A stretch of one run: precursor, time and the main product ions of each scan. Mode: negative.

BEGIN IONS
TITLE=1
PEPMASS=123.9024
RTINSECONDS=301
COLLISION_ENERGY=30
123.902 100
94.031 6
69.885 5
44.989 5
END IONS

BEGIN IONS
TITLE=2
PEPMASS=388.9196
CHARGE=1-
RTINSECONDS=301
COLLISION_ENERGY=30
80.965 100
335.687 23
52.217 20
130.628 20
82.910 20
74.554 18
END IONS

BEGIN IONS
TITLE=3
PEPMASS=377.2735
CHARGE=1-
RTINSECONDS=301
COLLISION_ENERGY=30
116.929 100
358.847 18
124.007 12
359.843 12
366.758 11
END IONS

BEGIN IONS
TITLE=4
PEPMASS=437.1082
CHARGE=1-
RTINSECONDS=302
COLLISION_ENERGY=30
204.081 100
430.636 90
432.329 90
65.292 84
157.497 83
237.046 78
53.313 76
51.435 72
68.728 72
50.179 69
END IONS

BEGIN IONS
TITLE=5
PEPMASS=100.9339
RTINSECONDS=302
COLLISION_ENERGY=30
100.934 100
73.030 7
59.014 3
57.035 2
END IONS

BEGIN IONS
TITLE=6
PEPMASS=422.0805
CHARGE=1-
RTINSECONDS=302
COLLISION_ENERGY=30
61.989 100
313.192 44
99.919 44
352.847 41
286.765 38
END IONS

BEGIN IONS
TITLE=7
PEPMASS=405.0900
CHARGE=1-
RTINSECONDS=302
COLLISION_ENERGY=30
269.035 100
226.988 89
391.248 32
64.041 30
END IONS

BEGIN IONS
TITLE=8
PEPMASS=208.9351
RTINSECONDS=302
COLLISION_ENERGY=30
49.500 100
92.553 83
END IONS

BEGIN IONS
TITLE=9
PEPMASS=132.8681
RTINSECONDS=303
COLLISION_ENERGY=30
132.868 100
115.921 26
END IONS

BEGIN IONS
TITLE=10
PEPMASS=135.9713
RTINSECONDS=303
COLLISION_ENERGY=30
135.972 100
74.837 13
107.563 13
69.643 12
53.581 11
END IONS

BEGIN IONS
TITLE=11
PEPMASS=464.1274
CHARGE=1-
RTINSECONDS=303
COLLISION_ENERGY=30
61.989 100
165.105 31
395.255 31
200.071 30
146.989 29
END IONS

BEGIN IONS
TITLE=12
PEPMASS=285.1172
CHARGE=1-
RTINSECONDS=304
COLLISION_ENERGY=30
285.117 100
196.223 3
183.050 3
134.878 3
END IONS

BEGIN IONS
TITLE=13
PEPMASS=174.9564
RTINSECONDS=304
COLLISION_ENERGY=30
146.962 100
44.998 23
130.060 9
156.945 9
END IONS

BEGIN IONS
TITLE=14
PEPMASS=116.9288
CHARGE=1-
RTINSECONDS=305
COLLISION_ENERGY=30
116.929 100
99.926 2
73.030 1
END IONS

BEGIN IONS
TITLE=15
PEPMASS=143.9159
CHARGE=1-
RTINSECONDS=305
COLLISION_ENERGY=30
99.926 100
143.916 24
100.934 19
END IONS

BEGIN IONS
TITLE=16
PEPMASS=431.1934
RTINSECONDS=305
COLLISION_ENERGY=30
431.191 100
178.912 34
116.929 30
83.094 15
76.050 15
145.918 14
END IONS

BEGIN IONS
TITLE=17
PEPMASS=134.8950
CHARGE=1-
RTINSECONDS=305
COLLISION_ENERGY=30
134.895 100
134.867 8
134.048 2
135.032 1
135.046 1
134.940 1
134.922 1
END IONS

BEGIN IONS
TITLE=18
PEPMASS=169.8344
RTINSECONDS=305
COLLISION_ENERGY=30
125.025 100
134.866 89
169.835 36
132.869 24
93.062 18
126.028 17
61.076 17
END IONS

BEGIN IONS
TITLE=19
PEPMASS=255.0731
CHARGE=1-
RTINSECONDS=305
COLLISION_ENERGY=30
245.189 100
END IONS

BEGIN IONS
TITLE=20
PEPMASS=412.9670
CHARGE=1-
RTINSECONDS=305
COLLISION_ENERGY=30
162.975 100
253.186 92
115.968 86
286.125 85
END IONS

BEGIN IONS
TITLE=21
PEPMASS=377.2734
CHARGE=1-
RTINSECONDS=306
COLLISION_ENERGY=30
116.929 100
358.846 30
333.080 26
188.796 11
221.924 11
132.956 10
END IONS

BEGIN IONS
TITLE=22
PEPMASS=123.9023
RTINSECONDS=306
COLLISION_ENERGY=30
123.903 100
96.700 7
43.227 7
101.340 7
95.508 6
44.418 6
53.120 6
50.722 6
END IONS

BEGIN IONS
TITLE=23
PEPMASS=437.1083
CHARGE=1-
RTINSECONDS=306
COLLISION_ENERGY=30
269.034 100
405.487 46
258.486 44
59.716 43
END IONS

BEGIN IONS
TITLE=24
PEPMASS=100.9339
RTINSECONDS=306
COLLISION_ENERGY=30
100.934 100
73.030 7
59.014 2
57.035 1
END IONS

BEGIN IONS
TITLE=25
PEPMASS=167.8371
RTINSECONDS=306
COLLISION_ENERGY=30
132.868 100
167.837 28
88.776 16
88.783 15
46.748 15
49.364 13
END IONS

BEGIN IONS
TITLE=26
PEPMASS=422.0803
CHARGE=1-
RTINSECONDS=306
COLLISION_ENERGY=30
61.988 100
80.651 31
124.771 31
127.347 30
311.810 29
84.188 28
151.607 28
205.327 27
END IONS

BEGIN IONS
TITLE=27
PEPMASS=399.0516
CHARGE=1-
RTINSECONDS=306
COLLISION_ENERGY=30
399.053 100
309.249 10
385.681 9
132.916 9
380.221 8
END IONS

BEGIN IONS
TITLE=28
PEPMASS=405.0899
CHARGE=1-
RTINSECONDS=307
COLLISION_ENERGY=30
226.988 100
269.035 71
125.960 32
74.947 31
333.090 31
313.160 30
101.139 27
END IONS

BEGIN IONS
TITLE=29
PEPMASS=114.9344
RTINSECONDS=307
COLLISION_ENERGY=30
114.934 100
60.438 5
49.352 4
87.181 4
53.171 4
71.014 4
41.291 4
53.830 4
END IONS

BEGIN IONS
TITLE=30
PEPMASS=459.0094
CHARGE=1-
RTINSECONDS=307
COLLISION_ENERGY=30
116.929 100
149.034 63
419.065 60
101.132 59
144.994 56
72.881 55
END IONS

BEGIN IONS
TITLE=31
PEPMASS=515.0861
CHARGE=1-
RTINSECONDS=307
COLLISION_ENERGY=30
347.012 100
169.063 12
67.076 12
409.131 11
98.070 10
END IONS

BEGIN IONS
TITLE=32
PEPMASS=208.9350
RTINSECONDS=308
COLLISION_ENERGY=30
60.221 100
85.000 89
56.905 87
END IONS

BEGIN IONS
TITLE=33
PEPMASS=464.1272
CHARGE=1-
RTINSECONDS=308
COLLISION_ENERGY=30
61.988 100
190.533 22
95.278 22
END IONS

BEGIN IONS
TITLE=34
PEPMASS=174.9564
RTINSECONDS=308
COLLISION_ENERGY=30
146.962 100
44.998 23
130.059 11
112.049 11
86.034 8
END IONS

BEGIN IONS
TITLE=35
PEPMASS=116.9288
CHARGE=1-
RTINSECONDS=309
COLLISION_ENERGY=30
116.929 100
99.926 2
73.030 1
END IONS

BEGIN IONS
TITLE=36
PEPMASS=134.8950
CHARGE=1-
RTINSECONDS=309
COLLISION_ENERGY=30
134.895 100
134.867 9
134.048 3
135.032 1
134.922 1
135.046 1
134.940 1
134.916 1
END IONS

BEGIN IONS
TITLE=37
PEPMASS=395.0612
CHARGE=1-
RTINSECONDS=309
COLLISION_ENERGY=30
116.930 100
53.278 91
65.390 90
66.668 88
304.087 76
END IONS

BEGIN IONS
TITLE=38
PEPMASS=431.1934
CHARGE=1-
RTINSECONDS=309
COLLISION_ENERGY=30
431.193 100
178.912 31
116.929 15
413.180 14
177.905 14
312.119 12
285.262 11
124.846 10
154.118 9
END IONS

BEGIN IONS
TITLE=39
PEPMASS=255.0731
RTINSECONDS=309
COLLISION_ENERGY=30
69.078 100
190.173 85
56.229 85
163.312 74
73.219 70
207.430 70
END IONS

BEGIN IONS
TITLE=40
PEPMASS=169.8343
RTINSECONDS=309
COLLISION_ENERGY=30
125.025 100
134.866 98
169.835 43
132.869 35
154.012 14
END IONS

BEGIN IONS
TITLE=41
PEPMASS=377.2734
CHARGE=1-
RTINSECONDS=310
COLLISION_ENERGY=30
116.929 100
358.848 23
365.012 17
64.943 13
179.060 13
73.054 12
END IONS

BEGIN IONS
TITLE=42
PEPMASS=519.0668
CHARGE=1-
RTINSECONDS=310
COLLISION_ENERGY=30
396.291 100
104.691 83
79.044 81
79.593 75
178.554 72
END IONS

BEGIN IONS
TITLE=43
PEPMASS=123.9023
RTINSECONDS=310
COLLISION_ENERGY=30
123.902 100
121.731 5
51.385 5
55.371 5
112.262 5
END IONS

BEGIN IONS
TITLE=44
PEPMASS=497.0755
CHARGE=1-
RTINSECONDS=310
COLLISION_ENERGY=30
137.865 100
493.770 98
58.337 94
113.572 91
104.208 89
110.155 89
123.463 87
101.498 87
101.489 84
END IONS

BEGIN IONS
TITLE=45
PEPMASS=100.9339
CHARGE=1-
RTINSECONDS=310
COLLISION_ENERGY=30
100.934 100
73.030 5
59.014 2
57.035 1
END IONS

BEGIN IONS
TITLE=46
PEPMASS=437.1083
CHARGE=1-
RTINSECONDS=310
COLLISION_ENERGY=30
269.035 100
65.772 37
84.406 36
161.513 35
83.818 34
95.370 32
END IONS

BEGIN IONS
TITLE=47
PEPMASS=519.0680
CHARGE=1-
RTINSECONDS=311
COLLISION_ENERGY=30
349.012 100
262.257 87
371.183 77
132.075 74
140.062 73
END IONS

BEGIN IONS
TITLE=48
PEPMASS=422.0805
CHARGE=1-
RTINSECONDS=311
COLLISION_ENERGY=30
61.989 100
105.507 34
182.604 32
58.046 32
138.626 29
277.378 29
END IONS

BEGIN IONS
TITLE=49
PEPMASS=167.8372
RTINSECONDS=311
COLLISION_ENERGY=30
132.868 100
167.837 36
60.810 15
108.094 15
58.388 14
78.802 14
41.277 14
40.108 13
69.208 12
END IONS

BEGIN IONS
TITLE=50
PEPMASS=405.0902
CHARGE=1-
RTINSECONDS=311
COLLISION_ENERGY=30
226.988 100
269.035 78
218.176 31
315.660 30
217.178 28
74.949 27
END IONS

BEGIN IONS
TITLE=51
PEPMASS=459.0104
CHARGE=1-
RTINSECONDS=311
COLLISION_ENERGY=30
116.928 100
381.240 70
156.794 69
71.464 59
70.145 56
END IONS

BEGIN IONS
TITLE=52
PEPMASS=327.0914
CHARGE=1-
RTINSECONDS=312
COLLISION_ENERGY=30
239.113 100
158.165 17
272.514 17
60.244 16
END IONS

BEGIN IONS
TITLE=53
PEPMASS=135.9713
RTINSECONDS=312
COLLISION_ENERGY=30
135.971 100
66.041 10
70.904 9
END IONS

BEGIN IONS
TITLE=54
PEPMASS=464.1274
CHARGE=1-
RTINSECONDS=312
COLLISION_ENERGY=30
61.989 100
239.651 12
END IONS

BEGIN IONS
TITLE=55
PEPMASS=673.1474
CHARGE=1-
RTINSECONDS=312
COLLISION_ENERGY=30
255.237 100
516.858 97
149.291 87
90.652 80
155.790 79
151.015 78
84.402 76
END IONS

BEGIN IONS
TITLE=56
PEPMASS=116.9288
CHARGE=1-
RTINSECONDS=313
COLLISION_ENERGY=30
116.929 100
99.926 2
73.030 1
END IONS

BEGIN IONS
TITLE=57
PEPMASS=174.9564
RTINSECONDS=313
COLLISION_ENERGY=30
146.961 100
44.998 30
130.060 15
174.957 11
139.965 9
END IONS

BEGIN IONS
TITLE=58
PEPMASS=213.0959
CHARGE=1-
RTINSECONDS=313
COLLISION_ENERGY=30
213.096 100
177.903 34
84.976 24
127.114 22
64.925 20
90.924 20
END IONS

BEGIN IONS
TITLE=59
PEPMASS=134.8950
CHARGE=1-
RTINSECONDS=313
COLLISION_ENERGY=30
134.895 100
99.926 1
END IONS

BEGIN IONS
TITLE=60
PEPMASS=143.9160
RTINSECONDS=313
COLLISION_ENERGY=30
99.926 100
143.916 34
100.934 25
128.827 8
END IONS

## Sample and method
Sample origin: Thermus thermophilus
Acquired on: Thermo Orbitrap Exploris 120
Method: negative ion mode
Treatment: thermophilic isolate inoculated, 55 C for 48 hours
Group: thermophile
Strain: isolate AR1
Material: sterilized milk culture
This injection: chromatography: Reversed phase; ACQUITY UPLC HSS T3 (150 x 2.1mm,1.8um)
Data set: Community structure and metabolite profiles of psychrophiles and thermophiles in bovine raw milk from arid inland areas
